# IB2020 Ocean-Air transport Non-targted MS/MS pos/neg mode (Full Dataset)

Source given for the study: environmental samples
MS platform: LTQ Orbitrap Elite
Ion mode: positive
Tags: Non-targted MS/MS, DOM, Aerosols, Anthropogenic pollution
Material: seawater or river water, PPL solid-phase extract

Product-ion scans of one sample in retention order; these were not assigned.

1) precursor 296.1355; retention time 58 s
MZ,rel. int.
58.9857,5
66.9438,6
74.0390,6
88.1087,5
96.0916,5
98.0397,6
157.0658,5
164.0700,6
180.1012,117
216.0648,6
218.0788,5
236.0912,11
250.0696,12
250.1066,12
250.1420,7
251.1019,14
260.0908,15
278.0653,19
278.1025,45
278.1403,7
279.0963,15
296.1327,999

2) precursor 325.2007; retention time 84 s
MZ,rel. int.
115.0387,17
181.0498,20
209.1165,462
219.1017,18
235.1085,15
237.0909,35
237.1113,999
239.1040,20
247.0724,17
251.1249,40
261.0878,31
261.1257,29
262.1071,18
263.1025,28
263.1400,28
264.1256,15
265.0829,15
265.1186,34
265.1806,37
266.1033,17
269.1371,156
275.1649,23
279.0980,72
279.1322,73
289.0842,26
289.1179,64
290.1015,23
293.1756,74
297.0791,19
297.1120,19
297.1457,20
307.0932,136
307.1292,354
307.1637,15
308.0766,18
308.1102,45

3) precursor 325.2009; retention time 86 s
MZ,rel. int.
115.0386,21
124.0754,17
181.0504,22
209.1165,513
218.0818,17
219.1010,22
235.1077,27
236.0910,16
237.1112,999
251.1277,33
261.0861,27
261.1263,26
262.0704,18
262.1065,19
263.1028,37
263.1395,22
265.0835,22
265.1170,26
265.1796,25
269.1373,168
279.0973,64
279.1328,59
280.0817,25
280.1172,30
281.1131,18
289.0812,24
289.1183,53
290.0654,25
290.1011,25
293.1726,70
297.1078,18
297.1442,18
307.0927,159
307.1285,307
308.0759,28
308.1128,49

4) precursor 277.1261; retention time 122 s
MZ,rel. int.
120.0774,10
166.0855,16
231.1137,25
235.1682,11
249.1244,10
259.1143,604
277.1244,999

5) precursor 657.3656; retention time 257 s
MZ,rel. int.
657.3635,999

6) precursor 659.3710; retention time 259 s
MZ,rel. int.
635.3754,5
659.3697,999

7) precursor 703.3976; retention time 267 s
MZ,rel. int.
702.3929,249
703.3954,999

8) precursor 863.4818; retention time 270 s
MZ,rel. int.
863.4778,999
863.6862,27

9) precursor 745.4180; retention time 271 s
MZ,rel. int.
745.4156,999

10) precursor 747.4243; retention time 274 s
MZ,rel. int.
746.4194,644
747.4219,999

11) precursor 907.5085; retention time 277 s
MZ,rel. int.
907.5039,999
907.6556,31
907.7258,29

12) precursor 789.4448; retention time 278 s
MZ,rel. int.
789.4413,999

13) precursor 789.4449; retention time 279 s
MZ,rel. int.
789.4418,999

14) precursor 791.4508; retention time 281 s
MZ,rel. int.
57.9952,15
60.0718,15
135.9422,18
141.1120,20
393.2091,26
437.2344,45
463.3875,17
468.6701,17
481.2604,51
643.3561,18
770.6599,17
791.4507,999

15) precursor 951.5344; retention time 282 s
MZ,rel. int.
951.5291,999
951.6927,35
951.7690,34

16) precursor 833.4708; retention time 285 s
MZ,rel. int.
833.4679,999
833.6019,34
833.6652,34

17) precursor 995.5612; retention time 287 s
MZ,rel. int.
995.5566,999
995.7283,50
995.8133,42

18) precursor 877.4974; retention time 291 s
MZ,rel. int.
877.4929,999
877.6405,28
877.7049,32

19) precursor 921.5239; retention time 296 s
MZ,rel. int.
921.5198,999
921.6736,49
921.7485,40

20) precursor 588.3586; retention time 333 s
MZ,rel. int.
570.3398,999

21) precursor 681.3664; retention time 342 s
MZ,rel. int.
681.3638,999

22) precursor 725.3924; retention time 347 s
MZ,rel. int.
393.2073,6
725.3897,999

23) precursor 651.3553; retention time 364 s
MZ,rel. int.
651.3535,999
651.4463,29
651.4882,29

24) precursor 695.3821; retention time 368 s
MZ,rel. int.
695.3802,999

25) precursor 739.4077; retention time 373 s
MZ,rel. int.
739.4055,999
739.5186,29
739.5687,28

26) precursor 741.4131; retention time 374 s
MZ,rel. int.
83.9234,5
119.0309,5
151.8977,6
308.0272,5
313.8092,5
331.8424,6
436.2729,6
465.5267,8
476.9334,5
741.4114,999

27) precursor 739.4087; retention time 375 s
MZ,rel. int.
739.4058,999

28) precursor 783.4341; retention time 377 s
MZ,rel. int.
783.4315,999

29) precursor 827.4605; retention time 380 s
MZ,rel. int.
827.4574,999

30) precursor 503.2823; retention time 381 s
MZ,rel. int.
503.2816,999
